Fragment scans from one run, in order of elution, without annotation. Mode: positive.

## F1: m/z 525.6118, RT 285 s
129.1018,10% | 130.0865,13% | 147.1142,24% | 148.1172,9% | 322.2602,16%
340.2709,16% | 348.0873,21% | 349.0883,6% | 352.0714,39% | 485.3719,9%
486.3766,100% | 487.3781,44% | 488.3804,8% | 504.3861,83% | 505.3894,37%
506.3918,8% | 522.3979,76% | 523.4013,42%

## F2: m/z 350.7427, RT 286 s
131.0848,4% | 258.0608,4% | 259.0760,7% | 260.0781,5% | 275.0723,8%
286.0860,7% | 287.0722,13% | 301.0712,5% | 302.0811,16% | 303.0644,4%
304.0973,14% | 320.0695,6% | 329.0670,10% | 330.0756,8% | 338.0781,5%
348.0855,100% | 348.1436,4% | 349.0913,19%

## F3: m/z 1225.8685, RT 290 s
159.1186,2% | 313.2170,1% | 319.2462,1% | 337.2510,6% | 343.2634,2%
353.2466,1% | 355.2628,79% | 356.2664,18% | 357.2713,3% | 371.2559,3%
373.2731,100% | 374.2764,23% | 375.2802,3% | 391.2840,16% | 392.2895,3%
409.2952,2% | 817.5803,5% | 818.5862,2%

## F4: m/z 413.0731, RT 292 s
159.1174,4% | 161.0977,2% | 287.1033,3% | 304.1070,3% | 347.0768,5%
348.0894,16% | 349.0853,6% | 355.2712,3% | 360.0889,7% | 361.0913,4%
364.0533,8% | 389.0956,3% | 390.0434,100% | 390.0956,58% | 391.0442,24%
391.1007,10% | 392.0508,13% | 413.0669,14%

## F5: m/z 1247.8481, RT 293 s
355.2644,5% | 373.2726,8% | 429.2605,28% | 430.2650,9% | 431.2758,100%
432.2789,28% | 433.2808,3% | 447.2728,13% | 448.2725,3% | 449.2873,5%
632.4095,6% | 632.9125,5% | 633.4142,3% | 836.5484,4% | 837.0541,4%
837.5468,8% | 838.5501,4% | 839.5663,6%

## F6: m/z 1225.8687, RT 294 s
337.2509,7% | 338.2543,2% | 343.2612,1% | 353.2450,1% | 355.2625,60%
356.2658,17% | 357.2691,2% | 373.2730,100% | 374.2767,27% | 375.2796,3%
389.2708,1% | 391.2830,15% | 392.2869,3% | 817.5802,3%

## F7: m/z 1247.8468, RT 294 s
120.0804,3% | 129.1007,3% | 229.1203,3% | 281.1170,3% | 355.2591,3%
373.2849,2% | 374.2849,3% | 429.2596,44% | 429.3341,2% | 430.2656,16%
431.2753,100% | 432.2804,24% | 433.2828,3% | 447.2717,10% | 448.2796,2%
449.2853,4% | 837.5444,5% | 838.5465,3%

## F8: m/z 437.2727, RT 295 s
95.0846,58% | 133.0645,60% | 147.1079,68% | 199.1765,60% | 201.1634,98%
203.1082,74% | 219.1344,60% | 235.0659,68% | 241.1578,60% | 241.1953,87%
244.0849,58% | 261.0906,62% | 273.2215,56% | 355.2634,69% | 412.2323,66%
429.2347,100% | 430.2321,68% | 435.2685,60%

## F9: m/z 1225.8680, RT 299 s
159.1151,1% | 255.2088,1% | 337.2516,5% | 338.2591,1% | 343.2592,1%
355.2631,64% | 356.2655,19% | 357.2723,2% | 373.2735,100% | 374.2769,25%
375.2780,3% | 391.2836,57% | 392.2868,12% | 393.2909,1% | 799.5756,1%
817.5809,8% | 818.5885,4% | 819.5867,1%

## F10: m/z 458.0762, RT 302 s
81.0749,4% | 105.0708,3% | 108.0518,5% | 117.0711,5% | 163.1148,4%
171.1150,5% | 183.1039,11% | 205.1203,6% | 287.0714,5% | 329.0585,4%
332.0621,10% | 342.0717,4% | 346.0576,6% | 364.0609,24% | 365.0733,5%
390.0439,100% | 391.0450,15% | 456.3131,5%

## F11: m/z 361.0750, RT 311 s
231.0802,1% | 272.0735,1% | 286.0856,1% | 287.0665,1% | 302.0824,3%
303.0836,2% | 304.0958,7% | 305.0999,1% | 328.0617,3% | 330.0746,4%
346.0702,1% | 347.0781,1% | 348.0861,100% | 349.0881,21% | 350.0929,4%
361.0763,5%

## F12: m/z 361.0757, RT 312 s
276.1005,1% | 286.0851,2% | 287.0719,2% | 302.0807,4% | 303.0817,1%
304.0969,7% | 305.1002,1% | 312.0650,2% | 320.0905,1% | 328.0590,4%
330.0756,4% | 346.0691,1% | 348.0864,100% | 349.0892,18% | 350.0928,3%
361.0750,3%

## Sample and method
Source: Mus musculus
Mass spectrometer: impact
Health: healthy
Method: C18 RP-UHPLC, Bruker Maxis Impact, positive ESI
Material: caecum tissue
Extract: methanol-water (1:1)
Study: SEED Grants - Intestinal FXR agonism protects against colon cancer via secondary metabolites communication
